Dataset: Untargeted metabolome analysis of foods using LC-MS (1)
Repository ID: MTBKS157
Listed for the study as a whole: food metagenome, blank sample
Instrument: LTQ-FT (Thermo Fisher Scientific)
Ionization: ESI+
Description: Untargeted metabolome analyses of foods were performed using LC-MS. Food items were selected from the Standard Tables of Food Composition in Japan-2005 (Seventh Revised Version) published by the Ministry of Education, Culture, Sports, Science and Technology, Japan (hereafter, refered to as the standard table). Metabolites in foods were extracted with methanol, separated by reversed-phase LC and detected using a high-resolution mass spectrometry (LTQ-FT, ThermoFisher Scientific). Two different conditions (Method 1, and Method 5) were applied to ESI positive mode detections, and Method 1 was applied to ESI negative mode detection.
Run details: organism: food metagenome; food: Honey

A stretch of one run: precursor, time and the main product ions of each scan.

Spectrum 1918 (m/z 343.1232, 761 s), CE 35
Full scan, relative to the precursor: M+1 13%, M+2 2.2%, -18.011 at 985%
145.0594:7
170.8187:8
179.2175:4
179.8879:7
181.0368:4
188.9323:10
199.1544:6
207.0281:6
211.2602:7
219.0081:6
228.9754:13
235.0827:13
238.9121:4
241.2367:6
246.0961:5
246.9242:9
249.0504:6
265.1578:19
275.3149:6
283.3198:10
284.0651:8
289.2622:6
295.1541:8
296.7170:10
297.3673:25
299.1469:9
301.3458:9
307.0189:26
312.0648:8
313.2345:11
315.1466:39
324.1356:19
325.2306:100
326.2549:9
328.3449:5
334.3774:14

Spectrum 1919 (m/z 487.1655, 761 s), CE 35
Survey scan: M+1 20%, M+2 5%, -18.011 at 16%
156.8268:6
183.1964:10
194.9020:15
212.9890:8
219.2262:10
237.3001:21
242.9015:11
255.1149:13
270.8575:8
272.9469:33
285.1484:15
289.8706:28
290.9053:12
308.1930:16
324.7831:35
326.1430:50
327.0334:100
329.2959:10
381.2593:4
387.0659:10
393.3861:5
399.3212:12
415.2747:10
422.9833:16
429.1493:6
452.6895:6
453.3041:9
460.9674:8
471.1816:37

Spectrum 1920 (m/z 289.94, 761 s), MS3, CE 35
109.0414:26
111.9311:13
156.8072:24
172.9475:25
218.0290:59
254.2241:100
271.7622:25

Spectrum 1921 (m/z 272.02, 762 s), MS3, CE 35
126.9638:23
128.0276:10
135.9966:13
144.8762:23
150.1683:18
177.9371:22
181.0065:8
182.1635:9
187.3243:20
194.0064:11
214.1729:12
217.9898:18
223.8271:16
230.1911:16
236.2138:25
242.1386:39
254.2012:100

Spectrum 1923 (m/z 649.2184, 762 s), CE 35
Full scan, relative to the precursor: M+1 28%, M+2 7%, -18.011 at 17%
253.2720:11
307.2559:9
325.0091:100
451.1981:11
487.0680:31
523.2166:5
631.0623:17
631.6639:6

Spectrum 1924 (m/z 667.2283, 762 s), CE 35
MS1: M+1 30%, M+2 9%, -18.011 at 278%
217.2524:6
240.8058:5
288.8772:5
301.0708:7
325.0150:56
326.0921:7
343.0889:11
446.2349:7
451.0467:8
452.3073:6
469.1791:6
487.0020:45
504.9041:29
523.1093:9
559.2881:8
595.1590:5
613.3523:7
630.7543:7
648.9708:100

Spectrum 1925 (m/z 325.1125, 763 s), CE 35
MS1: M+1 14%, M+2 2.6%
134.9758:5
144.9896:6
146.0899:4
162.8133:10
163.9031:4
248.1202:4
254.1381:10
258.7709:4
259.8952:17
272.0759:31
289.8785:100
308.0716:19

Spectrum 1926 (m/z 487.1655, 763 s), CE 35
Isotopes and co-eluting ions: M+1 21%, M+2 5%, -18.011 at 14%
207.2042:11
253.2812:5
289.0198:5
290.0465:5
290.8841:6
308.9229:7
324.9040:17
326.2659:39
327.1163:100
411.2466:6
446.8147:4
453.4034:5
458.0807:5
470.6538:10
471.3430:17

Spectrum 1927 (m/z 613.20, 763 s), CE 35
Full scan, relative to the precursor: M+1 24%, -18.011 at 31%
264.9556:11
325.2359:99
373.1800:25
405.1399:39
415.3800:63
447.1003:28
450.6766:75
451.3614:100
484.3903:46
577.2657:38
594.6047:80

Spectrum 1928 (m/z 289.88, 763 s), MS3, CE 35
272.2355:100

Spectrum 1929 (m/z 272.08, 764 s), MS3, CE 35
208.0469:29
211.0284:32
242.1989:100

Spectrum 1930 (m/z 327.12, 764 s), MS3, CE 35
98.9542:24
147.1210:29
163.0488:28
176.9460:19
223.0182:38
261.0080:51
291.1187:100
